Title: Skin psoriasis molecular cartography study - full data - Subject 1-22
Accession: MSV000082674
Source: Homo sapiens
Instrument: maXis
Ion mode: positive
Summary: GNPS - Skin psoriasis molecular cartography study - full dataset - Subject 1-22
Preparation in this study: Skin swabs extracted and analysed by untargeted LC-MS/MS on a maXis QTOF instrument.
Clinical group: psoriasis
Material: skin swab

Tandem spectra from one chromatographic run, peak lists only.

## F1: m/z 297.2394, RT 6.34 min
95.084[19],109.064[19],109.104[18],153.134[32],169.123[48],170.122[15],183.132[12],195.135[11],252.244[13],261.214[17],265.142[13],265.179[14],279.232[100],297.240[43]

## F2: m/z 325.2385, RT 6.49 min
107.080[14],127.106[18],179.915[9],202.061[16],240.103[18],251.141[11],254.040[9],265.105[15],271.118[16],286.169[15],308.260[25],323.227[14],325.235[100]

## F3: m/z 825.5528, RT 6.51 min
133.086[4],173.131[4],184.082[5],273.144[3],283.266[4],351.242[4],369.222[5],389.240[3],467.236[3],507.285[4],537.230[4],822.597[4],823.494[4],825.552[100]

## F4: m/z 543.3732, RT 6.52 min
173.127[35],175.149[38],187.147[54],189.160[37],201.169[90],239.126[32],355.263[34],403.232[32],405.319[45],406.320[33],423.324[39],465.340[52],466.338[62],483.349[100]

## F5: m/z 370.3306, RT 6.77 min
106.085[36],107.098[5],121.106[5],128.104[5],129.087[5],154.167[6],165.095[4],189.111[4],199.065[4],211.094[4],289.099[4],309.284[16],310.099[4],370.327[100]

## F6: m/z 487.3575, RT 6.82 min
125.057[6],187.135[8],189.093[7],192.183[6],206.089[7],237.218[6],276.094[7],325.170[8],384.143[6],391.330[9],427.305[9],467.318[11],485.329[11],487.358[100]

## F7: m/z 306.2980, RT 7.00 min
107.069[78],113.131[18],183.041[15],227.123[9],246.928[7],251.198[18],289.272[100],289.808[7],290.277[14]

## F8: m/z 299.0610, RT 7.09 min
163.146[18],166.079[22],248.992[20],256.268[9],257.252[11],266.999[17],268.006[33],269.002[9],280.235[11],281.047[12],282.050[9],283.023[17],286.040[13],299.062[100]

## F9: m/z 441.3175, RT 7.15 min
107.087[3],109.100[3],151.096[9],218.148[3],225.165[4],247.172[3],253.141[3],253.178[4],336.280[3],361.331[16],362.331[4],363.339[4],425.341[3],441.316[100]

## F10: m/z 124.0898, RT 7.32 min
123.090[4],124.033[13],124.086[100]

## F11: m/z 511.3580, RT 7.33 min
109.100[7],133.088[20],153.090[7],163.109[9],166.093[9],195.073[7],213.116[8],227.109[7],227.132[7],429.362[8],453.338[13],508.375[12],509.330[13],511.360[100]

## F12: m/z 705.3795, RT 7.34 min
102.073[4],113.058[3],265.100[4],283.257[6],307.191[3],311.295[3],447.969[4],532.389[4],585.431[11],586.433[3],603.451[5],702.423[3],703.433[11],705.383[100]

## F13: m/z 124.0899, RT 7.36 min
123.054[8],124.036[18],124.088[100],124.128[1]

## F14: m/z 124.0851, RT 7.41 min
123.092[14],124.088[100]

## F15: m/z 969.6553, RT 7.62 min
89.059[2],123.039[2],211.103[2],305.189[3],391.298[2],405.265[3],510.355[3],523.363[2],581.942[3],615.319[2],965.718[7],966.727[3],966.769[2],969.666[100]

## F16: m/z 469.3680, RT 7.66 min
123.113[29],137.131[75],173.131[40],187.152[32],190.137[25],241.192[34],257.164[25],391.331[44],409.346[67],410.344[28],425.348[30],452.386[31],467.365[28],469.372[100]

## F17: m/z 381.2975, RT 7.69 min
124.112[3],135.078[3],139.108[1],157.084[2],238.218[1],239.149[2],257.138[1],342.171[3],366.318[2],379.108[2],379.240[3],379.360[2],379.465[1],381.293[100]

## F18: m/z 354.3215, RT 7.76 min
87.030[7],99.063[7],117.075[13],125.135[11],129.067[6],131.087[14],267.241[6],283.238[8],285.259[6],313.300[19],331.303[71],332.301[27],337.237[6],354.318[100]

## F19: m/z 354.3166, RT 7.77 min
113.081[7],123.117[7],131.088[17],147.095[7],161.097[7],181.123[7],287.235[10],293.283[7],295.279[7],313.286[11],314.302[8],331.301[73],332.303[31],354.319[100]

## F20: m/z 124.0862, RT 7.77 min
123.091[5],124.035[5],124.087[100],124.133[1]

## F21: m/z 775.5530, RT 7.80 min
147.052[4],177.111[6],184.070[4],185.130[4],237.157[8],249.147[4],270.246[25],289.258[5],405.255[4],628.516[12],693.983[6],773.487[6],773.639[5],775.554[100]

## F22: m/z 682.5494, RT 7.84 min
91.056[21],97.101[21],101.063[21],111.118[24],129.054[21],134.095[32],177.112[43],257.183[23],277.287[40],349.203[21],349.236[24],665.518[36],679.478[25],682.544[100]

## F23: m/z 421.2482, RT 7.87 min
100.088[25],135.126[17],175.150[26],177.112[23],178.113[17],195.121[28],196.996[97],275.046[19],281.180[19],309.092[24],313.307[21],318.308[24],419.368[21],421.250[100]

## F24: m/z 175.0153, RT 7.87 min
174.095[29],175.015[100],175.097[31]

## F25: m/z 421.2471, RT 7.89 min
179.108[14],189.114[18],196.998[61],215.006[11],237.114[15],259.237[14],309.127[22],310.089[13],361.324[12],403.322[10],405.395[12],419.226[10],419.279[12],421.245[100]

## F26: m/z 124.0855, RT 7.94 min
107.064[6],121.966[4],124.087[100]

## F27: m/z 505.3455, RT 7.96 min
95.083[50],117.093[91],124.081[51],163.149[80],188.098[78],217.028[50],218.143[59],221.114[73],239.142[47],249.155[55],375.197[55],377.212[100],489.405[98],503.362[60]

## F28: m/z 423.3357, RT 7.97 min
139.153[5],176.150[6],204.182[7],225.078[7],256.221[14],273.256[4],293.295[5],295.235[5],355.291[5],373.202[6],405.363[7],421.156[5],421.254[5],423.340[100]

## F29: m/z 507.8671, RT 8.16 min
133.089[100],177.110[93],181.202[43],283.183[42],297.317[86],333.186[48],341.345[60],370.730[45],377.221[58],419.228[80],467.341[41],481.253[80],499.860[60],507.862[59]

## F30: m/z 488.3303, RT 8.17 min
90.058[13],133.086[20],151.091[12],177.109[29],178.115[25],179.126[13],195.133[14],221.138[13],222.143[12],333.198[17],427.310[14],437.235[15],481.259[13],488.327[100]
